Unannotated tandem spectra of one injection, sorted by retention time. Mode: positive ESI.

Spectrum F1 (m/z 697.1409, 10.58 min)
++++ (above 50% of base peak): 697.140. ++ (5-20%): 648.442. + (below 5%): 648.773; 482.312; 467.306; 447.295; 424.274; 395.253; 389.250; 175.136.

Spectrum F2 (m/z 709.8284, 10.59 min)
++++ (above 50% of base peak): 663.783; 662.784; 648.448; 505.331; 475.306; 463.288; 447.293; 409.267; 380.251; 175.133.

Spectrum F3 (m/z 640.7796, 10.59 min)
++++ (above 50% of base peak): 496.829; 467.313; 447.294; 438.794; 438.287; 409.268; 389.253; 380.248; 371.240; 117.091.

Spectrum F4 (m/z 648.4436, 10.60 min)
++++ (above 50% of base peak): 648.443. + (below 5%): 646.182; 645.925; 645.679; 621.420; 563.381; 447.295; 438.287; 409.268; 389.254.

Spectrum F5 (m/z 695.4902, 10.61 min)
++++ (above 50% of base peak): 648.443; 648.102; 505.336; 447.294; 424.273. +++ (20-50%): 679.462; 648.777; 467.308; 453.800; 389.253.

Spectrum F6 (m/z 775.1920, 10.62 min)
++++ (above 50% of base peak): 775.191. ++ (5-20%): 726.484. + (below 5%): 720.823; 657.437; 547.352; 454.280; 402.254; 374.227; 177.114; 117.091.

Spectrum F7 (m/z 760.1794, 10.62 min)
++++ (above 50% of base peak): 760.181. ++ (5-20%): 757.859; 712.484; 711.810; 711.479; 525.348; 497.330. + (below 5%): 682.463; 439.276; 435.249.

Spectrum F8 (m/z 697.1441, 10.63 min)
++++ (above 50% of base peak): 697.145. + (below 5%): 649.112; 621.426; 505.337; 467.314; 453.296; 447.297; 419.263; 409.268; 395.245.

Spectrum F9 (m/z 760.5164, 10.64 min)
++++ (above 50% of base peak): 760.517. ++ (5-20%): 712.149; 711.819. + (below 5%): 715.471; 712.484; 697.812; 548.869; 431.282; 388.751; 352.722.

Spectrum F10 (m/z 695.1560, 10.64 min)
++++ (above 50% of base peak): 693.463; 693.207; 648.779; 648.447; 563.379; 467.310; 447.295; 438.287; 419.265; 395.250.

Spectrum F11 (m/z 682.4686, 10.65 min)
++++ (above 50% of base peak): 682.468. ++ (5-20%): 678.938; 447.289. + (below 5%): 612.424; 563.383; 518.346; 489.321; 467.309; 433.279; 375.247.

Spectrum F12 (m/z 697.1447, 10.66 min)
++++ (above 50% of base peak): 697.146. + (below 5%): 651.432; 648.448; 505.338; 424.271; 419.267; 402.260; 389.250; 366.227; 117.093.

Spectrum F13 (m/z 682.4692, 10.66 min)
++++ (above 50% of base peak): 682.469. + (below 5%): 679.465; 496.336; 460.314; 447.295; 431.277; 402.765; 402.263; 373.238; 175.139.

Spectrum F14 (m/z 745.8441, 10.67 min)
++++ (above 50% of base peak): 745.843. ++ (5-20%): 697.479; 697.148; 696.810. + (below 5%): 714.484; 704.221; 701.472; 497.327; 439.286; 431.781.

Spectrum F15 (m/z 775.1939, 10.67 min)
++++ (above 50% of base peak): 775.193. ++ (5-20%): 737.505; 730.829; 697.154; 653.411; 512.324; 432.273; 409.783; 409.275; 117.092.

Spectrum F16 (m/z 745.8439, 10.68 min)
++++ (above 50% of base peak): 745.846. ++ (5-20%): 696.812. + (below 5%): 697.809; 697.483; 697.144; 563.392; 505.342; 468.302; 453.296; 381.244.

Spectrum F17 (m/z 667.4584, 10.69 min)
++++ (above 50% of base peak): 667.460. ++ (5-20%): 648.444; 447.302; 331.213. + (below 5%): 554.881; 496.347; 467.310; 438.283; 371.251; 157.106.

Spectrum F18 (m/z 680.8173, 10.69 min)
++++ (above 50% of base peak): 665.447; 621.425; 447.295; 438.290; 433.287; 409.273; 402.260; 389.252; 380.252; 117.095.

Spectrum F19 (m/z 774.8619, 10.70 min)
++++ (above 50% of base peak): 774.863. +++ (20-50%): 731.509; 731.161; 716.163; 682.475; 512.332; 505.344. ++ (5-20%): 730.828; 395.223; 100.089.

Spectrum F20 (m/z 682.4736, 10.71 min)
++++ (above 50% of base peak): 682.474. + (below 5%): 665.452; 549.374; 525.353; 460.306; 447.299; 438.296; 389.253; 380.249; 117.091.

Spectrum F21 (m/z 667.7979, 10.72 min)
++++ (above 50% of base peak): 667.797. + (below 5%): 648.114; 563.384; 505.343; 467.816; 438.295; 389.259; 380.247; 117.094; 108.091.

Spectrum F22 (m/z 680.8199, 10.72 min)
++++ (above 50% of base peak): 665.449; 496.841; 447.300; 438.291; 431.280; 409.270; 389.255; 380.252; 373.742; 117.093.

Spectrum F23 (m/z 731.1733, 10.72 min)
++++ (above 50% of base peak): 731.172. ++ (5-20%): 682.809; 682.472. + (below 5%): 682.146; 503.333; 475.312; 417.273; 409.280; 402.252; 380.243.

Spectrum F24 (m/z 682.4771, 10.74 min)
++++ (above 50% of base peak): 682.477. + (below 5%): 679.463; 505.342; 496.332; 467.319; 447.302; 402.268; 389.256; 380.252; 375.239.

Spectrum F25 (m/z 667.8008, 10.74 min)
++++ (above 50% of base peak): 667.799. + (below 5%): 621.432; 563.386; 505.339; 496.334; 467.817; 467.316; 438.298; 409.276; 255.164.

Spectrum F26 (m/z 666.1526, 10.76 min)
++++ (above 50% of base peak): 563.388; 447.303; 438.800; 438.294; 389.262; 380.255; 117.094. +++ (20-50%): 525.357; 409.279; 351.232.

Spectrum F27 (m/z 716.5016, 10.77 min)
++++ (above 50% of base peak): 716.501. ++ (5-20%): 667.807; 667.472. + (below 5%): 679.474; 668.134; 621.430; 481.812; 477.316; 453.299; 117.093.

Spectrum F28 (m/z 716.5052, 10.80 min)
++++ (above 50% of base peak): 716.505. ++ (5-20%): 668.147; 667.803. + (below 5%): 554.386; 482.837; 482.328; 447.305; 424.794; 409.273; 117.097.

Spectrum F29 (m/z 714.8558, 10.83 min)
++++ (above 50% of base peak): 667.804. +++ (20-50%): 668.148; 667.473; 563.397; 496.343; 424.287; 409.277; 380.260; 175.140; 99.084.

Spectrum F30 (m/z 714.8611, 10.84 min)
++++ (above 50% of base peak): 668.479; 668.146; 667.815; 667.477. +++ (20-50%): 651.451; 563.398; 482.328; 467.324; 447.316; 424.282.

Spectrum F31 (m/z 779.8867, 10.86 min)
++++ (above 50% of base peak): 779.888. ++ (5-20%): 731.855; 731.579; 731.516; 731.136; 730.840; 716.516; 667.471; 446.293; 381.242.

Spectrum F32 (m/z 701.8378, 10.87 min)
++++ (above 50% of base peak): 701.836. ++ (5-20%): 158.972. + (below 5%): 659.952; 496.848; 491.344; 438.302; 409.783; 380.256; 375.249; 117.097.

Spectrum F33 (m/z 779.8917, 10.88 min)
++++ (above 50% of base peak): 779.892. ++ (5-20%): 739.500; 731.533; 716.178; 606.425; 461.313; 375.246; 344.244; 187.122; 117.095.

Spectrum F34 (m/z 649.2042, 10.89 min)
++++ (above 50% of base peak): 649.202. +++ (20-50%): 647.452; 453.323; 447.303; 343.227; 255.175; 208.928. ++ (5-20%): 379.750; 177.120; 148.993.

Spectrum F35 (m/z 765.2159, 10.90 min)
++++ (above 50% of base peak): 765.214. ++ (5-20%): 716.842; 716.518; 716.177; 702.511. + (below 5%): 516.861; 505.356; 439.299; 351.732; 172.114.

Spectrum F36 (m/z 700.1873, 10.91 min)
++++ (above 50% of base peak): 697.488; 697.241; 696.993; 489.343; 460.826; 447.307; 431.299; 409.287; 380.265; 158.972.

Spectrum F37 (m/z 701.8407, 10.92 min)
++++ (above 50% of base peak): 701.841. + (below 5%): 607.432; 525.367; 518.364; 467.328; 447.308; 438.308; 431.295; 373.256; 371.250.

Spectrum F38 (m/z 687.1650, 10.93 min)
++++ (above 50% of base peak): 687.165. ++ (5-20%): 685.480; 438.299. + (below 5%): 668.481; 667.814; 621.449; 505.358; 447.315; 389.265; 342.232.

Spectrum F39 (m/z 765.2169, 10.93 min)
++++ (above 50% of base peak): 765.214. ++ (5-20%): 533.365. + (below 5%): 716.845; 716.513; 716.177; 702.175; 685.492; 547.395; 526.354; 357.242.

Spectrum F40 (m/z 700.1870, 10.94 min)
++++ (above 50% of base peak): 696.731; 696.496; 467.832; 447.314; 438.308; 431.299; 409.285; 389.266; 380.265. +++ (20-50%): 697.245.

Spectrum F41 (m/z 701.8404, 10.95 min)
++++ (above 50% of base peak): 701.840. + (below 5%): 549.391; 491.341; 467.325; 460.815; 460.317; 447.310; 402.281; 393.270; 380.262.

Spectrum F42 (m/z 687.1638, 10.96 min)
++++ (above 50% of base peak): 687.166. ++ (5-20%): 685.477; 389.267. + (below 5%): 621.446; 563.398; 467.327; 447.313; 438.300; 380.258; 108.088.

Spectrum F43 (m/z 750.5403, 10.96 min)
++++ (above 50% of base peak): 750.538. ++ (5-20%): 702.177; 701.835; 108.089. + (below 5%): 701.495; 504.353; 496.344; 395.265; 321.210; 223.147.

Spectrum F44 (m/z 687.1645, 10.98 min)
++++ (above 50% of base peak): 687.164. ++ (5-20%): 685.467. + (below 5%): 679.494; 621.439; 496.344; 467.325; 438.307; 409.282; 389.266; 380.260.

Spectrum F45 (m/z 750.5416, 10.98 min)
++++ (above 50% of base peak): 750.541. ++ (5-20%): 702.516; 701.839; 701.512. + (below 5%): 702.171; 533.382; 447.312; 446.806; 366.245; 350.234.

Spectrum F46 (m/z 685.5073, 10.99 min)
++++ (above 50% of base peak): 563.402; 505.356; 467.329; 447.311; 438.306; 409.284; 186.131; 117.097. +++ (20-50%): 496.348; 380.261.

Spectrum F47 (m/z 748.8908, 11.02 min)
++++ (above 50% of base peak): 701.844; 701.511; 695.483; 554.394; 533.373; 496.849; 431.300; 417.782; 175.142; 165.105.

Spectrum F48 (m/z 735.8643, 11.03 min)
++++ (above 50% of base peak): 735.867. ++ (5-20%): 686.836. + (below 5%): 733.769; 733.267; 687.495; 687.162; 511.363; 438.304; 424.298; 315.211.

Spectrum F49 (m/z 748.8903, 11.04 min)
++++ (above 50% of base peak): 702.180; 701.837; 701.503; 505.348; 446.300; 417.283; 389.274; 388.269; 380.268; 117.097.

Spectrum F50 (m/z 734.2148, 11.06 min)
++++ (above 50% of base peak): 687.835; 687.499; 687.170; 686.830. +++ (20-50%): 593.422; 540.885; 482.333; 419.281; 186.140; 175.142.

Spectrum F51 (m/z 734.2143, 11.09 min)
++++ (above 50% of base peak): 687.497; 687.164; 686.828. +++ (20-50%): 540.891; 540.382; 477.323; 424.294; 402.281; 389.269; 117.100.

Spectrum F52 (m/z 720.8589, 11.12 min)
++++ (above 50% of base peak): 720.854. ++ (5-20%): 467.329; 221.022. + (below 5%): 665.464; 607.423; 518.865; 438.305; 431.300; 425.283; 391.948.

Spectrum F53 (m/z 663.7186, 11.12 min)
++++ (above 50% of base peak): 663.718. +++ (20-50%): 373.240. ++ (5-20%): 570.399; 497.352; 475.829; 461.306; 435.284; 188.125; 148.996; 133.090.

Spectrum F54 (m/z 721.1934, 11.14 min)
++++ (above 50% of base peak): 721.195. + (below 5%): 665.469; 554.387; 460.328; 438.301; 409.275; 381.277; 375.251; 373.251; 371.260.

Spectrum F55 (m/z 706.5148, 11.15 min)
++++ (above 50% of base peak): 706.514. +++ (20-50%): 686.832. ++ (5-20%): 687.833; 687.168; 663.977; 496.352; 487.865; 447.316; 373.259; 108.095.

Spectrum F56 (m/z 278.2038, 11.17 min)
++++ (above 50% of base peak): 218.118; 205.111; 191.096; 117.077; 105.075. +++ (20-50%): 233.144; 204.103; 203.097; 179.093; 155.093.

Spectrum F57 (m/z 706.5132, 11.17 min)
++++ (above 50% of base peak): 706.516. ++ (5-20%): 686.826; 621.448; 505.356; 467.829; 467.329; 409.291; 389.271. + (below 5%): 687.177; 351.243.

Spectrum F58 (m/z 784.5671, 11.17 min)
++++ (above 50% of base peak): 784.568. ++ (5-20%): 736.501; 736.213; 735.868; 735.535; 707.281; 638.470; 569.402; 381.242; 144.084.

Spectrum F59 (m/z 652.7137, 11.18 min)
++++ (above 50% of base peak): 652.709. ++ (5-20%): 628.617; 451.322; 416.272; 391.940; 373.236; 366.242; 344.238; 343.723; 172.118.

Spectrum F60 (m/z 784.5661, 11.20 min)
++++ (above 50% of base peak): 784.566. ++ (5-20%): 736.184; 525.380; 489.842; 446.301; 431.302; 409.281; 315.169; 206.158; 165.115.

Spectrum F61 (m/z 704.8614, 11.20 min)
++++ (above 50% of base peak): 679.491; 622.459; 496.356; 467.331; 447.312; 438.314; 389.271; 380.260; 351.242; 342.235.

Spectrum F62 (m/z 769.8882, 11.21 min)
++++ (above 50% of base peak): 769.891. +++ (20-50%): 720.856. ++ (5-20%): 737.556; 721.521; 721.184; 554.408; 504.849; 496.356; 460.332; 347.217.

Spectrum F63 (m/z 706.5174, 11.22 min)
++++ (above 50% of base peak): 706.517. + (below 5%): 679.487; 583.418; 467.332; 447.316; 438.310; 409.786; 390.275; 331.223; 117.100.

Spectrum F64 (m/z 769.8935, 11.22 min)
++++ (above 50% of base peak): 769.894. ++ (5-20%): 721.524; 721.189; 720.856; 579.413; 533.382; 504.851; 487.351; 475.325; 453.321.

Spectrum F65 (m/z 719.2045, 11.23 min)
++++ (above 50% of base peak): 518.372; 496.355; 467.326; 460.325; 458.333; 380.273; 373.250; 371.257; 186.131; 115.080.

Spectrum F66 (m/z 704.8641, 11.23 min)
++++ (above 50% of base peak): 679.496; 525.369; 505.357; 496.352; 467.333; 447.313; 438.808; 409.288; 380.260; 313.218.

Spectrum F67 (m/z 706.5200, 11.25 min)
++++ (above 50% of base peak): 706.520. + (below 5%): 679.491; 505.361; 447.317; 438.310; 409.287; 380.267; 342.232; 175.145; 117.097.

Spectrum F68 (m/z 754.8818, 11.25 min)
++++ (above 50% of base peak): 754.883; 706.521. +++ (20-50%): 711.257; 706.847; 706.188. ++ (5-20%): 751.145; 707.182; 589.421; 158.981; 115.080.

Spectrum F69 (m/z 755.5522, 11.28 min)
++++ (above 50% of base peak): 755.555. +++ (20-50%): 707.178; 706.518. ++ (5-20%): 706.850; 706.177; 554.903; 511.859; 482.347; 477.324; 389.266.

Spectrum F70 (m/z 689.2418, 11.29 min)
++++ (above 50% of base peak): 689.240; 687.165. +++ (20-50%): 687.501; 686.834; 360.235; 221.015. ++ (5-20%): 505.356; 468.323; 447.321; 295.211.

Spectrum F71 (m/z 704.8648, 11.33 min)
++++ (above 50% of base peak): 679.489; 621.454; 525.873; 505.359; 467.336; 438.308; 409.289. +++ (20-50%): 563.398; 438.810; 389.271.

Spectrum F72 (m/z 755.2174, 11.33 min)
++++ (above 50% of base peak): 755.218. ++ (5-20%): 707.195; 706.850; 706.520; 706.182; 467.337; 453.341. + (below 5%): 723.535; 706.945; 395.260.

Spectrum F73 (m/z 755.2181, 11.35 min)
++++ (above 50% of base peak): 755.216. ++ (5-20%): 707.197; 706.852; 706.517; 706.182; 612.455; 482.337; 395.274. + (below 5%): 482.831; 467.341.

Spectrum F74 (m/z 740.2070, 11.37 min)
++++ (above 50% of base peak): 740.207. +++ (20-50%): 737.539. ++ (5-20%): 738.555; 737.011; 723.570; 699.995; 547.885; 433.296; 431.298; 389.279.

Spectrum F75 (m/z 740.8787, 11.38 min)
++++ (above 50% of base peak): 740.880. +++ (20-50%): 380.269. ++ (5-20%): 723.525; 489.346; 460.323; 433.292; 400.284; 373.257; 186.145; 117.098.

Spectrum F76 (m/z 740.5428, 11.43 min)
++++ (above 50% of base peak): 740.544. ++ (5-20%): 518.365. + (below 5%): 737.526; 576.429; 545.394; 525.388; 375.256; 228.832; 215.149; 175.140.

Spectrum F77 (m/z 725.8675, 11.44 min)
++++ (above 50% of base peak): 725.867. ++ (5-20%): 706.532; 706.183; 447.312; 438.309; 409.281; 389.272; 380.262; 313.215; 273.701.

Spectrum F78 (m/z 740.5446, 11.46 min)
++++ (above 50% of base peak): 740.544. + (below 5%): 576.906; 497.349; 438.307; 431.308; 409.288; 402.291; 371.255; 313.216; 87.050.

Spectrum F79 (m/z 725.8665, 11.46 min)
++++ (above 50% of base peak): 725.866. ++ (5-20%): 467.834; 467.336; 117.096. + (below 5%): 706.850; 706.194; 679.502; 563.404; 525.884; 525.371.

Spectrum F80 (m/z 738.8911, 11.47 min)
++++ (above 50% of base peak): 736.246; 723.511; 547.395; 489.339; 467.828; 467.325; 438.312; 409.281; 117.098; 115.083.

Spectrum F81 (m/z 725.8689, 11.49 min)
++++ (above 50% of base peak): 725.869. ++ (5-20%): 505.358; 496.357; 447.316. + (below 5%): 679.493; 621.452; 467.331; 438.309; 409.286; 351.245.

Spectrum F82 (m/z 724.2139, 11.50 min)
++++ (above 50% of base peak): 679.494; 563.403; 496.359; 467.331; 447.316; 389.273; 380.265; 186.131; 157.129. +++ (20-50%): 117.097.

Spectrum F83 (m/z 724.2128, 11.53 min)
++++ (above 50% of base peak): 680.501; 679.495; 496.851; 496.353; 467.326; 438.305; 409.285; 117.096. +++ (20-50%): 621.441; 322.223.

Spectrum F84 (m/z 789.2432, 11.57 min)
++++ (above 50% of base peak): 789.239. +++ (20-50%): 740.876; 525.435. ++ (5-20%): 741.548; 729.530; 709.565; 666.482; 505.356; 409.295; 388.255.

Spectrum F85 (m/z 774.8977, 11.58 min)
++++ (above 50% of base peak): 774.904. +++ (20-50%): 726.197; 725.856; 725.535. ++ (5-20%): 750.170; 726.542; 726.124; 525.872; 511.354; 473.183.

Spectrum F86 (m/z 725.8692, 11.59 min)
++++ (above 50% of base peak): 725.868. + (below 5%): 505.363; 496.863; 439.311; 438.812; 438.306; 409.792; 409.284; 389.273; 380.266.

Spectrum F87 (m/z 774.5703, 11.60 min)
++++ (above 50% of base peak): 774.565. +++ (20-50%): 725.534. ++ (5-20%): 737.548; 726.875; 726.206; 713.528; 569.911; 540.380; 511.859; 409.781.

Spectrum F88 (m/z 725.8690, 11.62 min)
++++ (above 50% of base peak): 725.870. ++ (5-20%): 496.355. + (below 5%): 621.447; 525.887; 447.318; 438.311; 409.285; 389.266; 380.266; 157.110.

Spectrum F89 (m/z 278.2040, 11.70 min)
++++ (above 50% of base peak): 233.145; 218.119; 203.096; 191.095; 179.095; 117.077. +++ (20-50%): 205.112; 204.104; 192.100; 91.059.

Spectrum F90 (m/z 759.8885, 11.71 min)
++++ (above 50% of base peak): 759.891. ++ (5-20%): 740.873; 737.538; 700.021; 612.430; 526.371; 458.833; 409.283; 402.287; 373.755.

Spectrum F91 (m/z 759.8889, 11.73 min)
++++ (above 50% of base peak): 759.883. ++ (5-20%): 741.393; 694.130; 616.904; 612.436; 518.363; 489.335; 431.793; 431.303; 117.098.

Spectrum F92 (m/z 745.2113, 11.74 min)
++++ (above 50% of base peak): 745.212. ++ (5-20%): 726.523; 725.855; 725.531; 467.321; 447.302; 438.802; 438.297; 409.283; 117.099.

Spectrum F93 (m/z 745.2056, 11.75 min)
++++ (above 50% of base peak): 745.201. ++ (5-20%): 725.518; 563.397; 545.388; 496.853; 467.333; 447.312; 438.307; 313.215; 186.128.

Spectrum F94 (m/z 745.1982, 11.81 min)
++++ (above 50% of base peak): 745.197. ++ (5-20%): 679.477; 525.360; 496.842; 438.294; 380.251. + (below 5%): 612.432; 583.913; 505.345; 255.168.

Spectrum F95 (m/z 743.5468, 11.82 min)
++++ (above 50% of base peak): 740.254; 496.839; 496.341; 467.323; 458.828; 447.305; 380.757; 380.264; 351.248; 175.138.

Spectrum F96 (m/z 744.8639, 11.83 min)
++++ (above 50% of base peak): 744.865. ++ (5-20%): 447.305. + (below 5%): 738.524; 737.526; 621.430; 438.805; 409.783; 380.257; 342.233; 117.098.

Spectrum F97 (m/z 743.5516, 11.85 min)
++++ (above 50% of base peak): 737.531; 554.394; 496.348; 467.324; 447.304; 438.291; 409.267; 371.256. +++ (20-50%): 496.844; 409.782.

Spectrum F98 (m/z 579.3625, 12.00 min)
++++ (above 50% of base peak): 579.362. ++ (5-20%): 512.216; 493.251; 465.218; 445.095; 371.188; 343.225; 255.063; 189.024; 159.971.

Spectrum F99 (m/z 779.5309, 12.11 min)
++++ (above 50% of base peak): 779.537. ++ (5-20%): 776.416; 768.820; 611.399; 576.395; 554.036; 547.365; 496.217; 351.224; 314.189.

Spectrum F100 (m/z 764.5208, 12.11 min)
++++ (above 50% of base peak): 764.523. +++ (20-50%): 745.174. ++ (5-20%): 667.913; 495.756; 467.811; 467.308; 438.791; 351.222; 90.982; 87.047.

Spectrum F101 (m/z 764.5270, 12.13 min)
++++ (above 50% of base peak): 764.521. ++ (5-20%): 554.371; 525.349; 496.329; 410.790; 409.774; 409.277; 380.725; 351.230; 186.126.

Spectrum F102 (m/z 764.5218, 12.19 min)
++++ (above 50% of base peak): 764.525. ++ (5-20%): 583.390; 563.372; 525.836; 467.808; 467.303; 447.295; 438.299; 351.229; 175.138.

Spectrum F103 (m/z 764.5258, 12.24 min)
++++ (above 50% of base peak): 764.526. ++ (5-20%): 719.488; 525.348; 467.318; 409.270; 380.247; 371.241; 215.147; 158.964; 81.032.

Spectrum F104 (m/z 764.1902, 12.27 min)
++++ (above 50% of base peak): 764.188. ++ (5-20%): 613.413; 525.350; 467.303; 447.299; 438.789; 410.262; 409.267; 117.092; 90.980.

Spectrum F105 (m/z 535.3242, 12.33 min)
++++ (above 50% of base peak): 535.322. +++ (20-50%): 162.996. ++ (5-20%): 532.382; 516.961; 315.190; 301.210; 279.197; 231.098; 146.914; 144.015.

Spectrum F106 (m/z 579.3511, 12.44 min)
++++ (above 50% of base peak): 579.351. ++ (5-20%): 576.685; 425.219; 375.170; 279.191; 217.046; 197.082; 175.004; 168.076; 90.978.

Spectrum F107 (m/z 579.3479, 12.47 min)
++++ (above 50% of base peak): 579.346. ++ (5-20%): 535.343; 381.151; 374.247; 327.221; 278.193; 277.080; 271.152; 191.086; 107.966.

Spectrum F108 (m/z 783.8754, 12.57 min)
++++ (above 50% of base peak): 783.880. ++ (5-20%): 640.434; 612.908; 582.908; 525.350; 524.589; 438.284; 409.281; 244.167; 186.120.

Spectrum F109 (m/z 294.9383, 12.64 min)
++++ (above 50% of base peak): 117.960; 115.965. +++ (20-50%): 133.973. ++ (5-20%): 279.210; 229.961; 213.941; 184.210; 150.104; 116.970; 90.974.

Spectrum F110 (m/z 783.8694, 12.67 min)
++++ (above 50% of base peak): 783.866. +++ (20-50%): 467.310. ++ (5-20%): 640.410; 525.339; 495.838; 447.320; 389.245; 380.242; 242.945; 99.080.

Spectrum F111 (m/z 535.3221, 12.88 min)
++++ (above 50% of base peak): 535.325. ++ (5-20%): 533.371; 493.245; 492.402; 278.120; 264.044; 255.057; 208.051; 162.995; 90.977.

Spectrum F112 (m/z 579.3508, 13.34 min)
++++ (above 50% of base peak): 579.353. ++ (5-20%): 559.886; 413.208; 395.125; 373.240; 327.227; 315.088; 231.121; 208.097; 125.057.

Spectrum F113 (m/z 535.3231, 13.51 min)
++++ (above 50% of base peak): 535.324. +++ (20-50%): 90.977. ++ (5-20%): 363.007; 309.111; 301.214; 233.083; 231.060; 163.003; 158.983; 151.984.

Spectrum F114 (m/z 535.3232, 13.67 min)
++++ (above 50% of base peak): 535.323. ++ (5-20%): 528.548; 371.238; 301.238; 226.969; 211.092; 185.043; 184.983; 162.996; 90.991.

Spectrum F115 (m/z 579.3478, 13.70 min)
++++ (above 50% of base peak): 579.349. ++ (5-20%): 576.404; 445.249; 379.139; 330.051; 327.231; 304.976; 234.174; 232.983; 193.001.

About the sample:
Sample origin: Mus musculus
Mass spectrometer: maXis
This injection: treatment stage: Treatment; material: feces; time: day of treatment: d1; method: C18 reverse phase, positive ESI LC-MS/MS; treatment: 2FL in drinking water
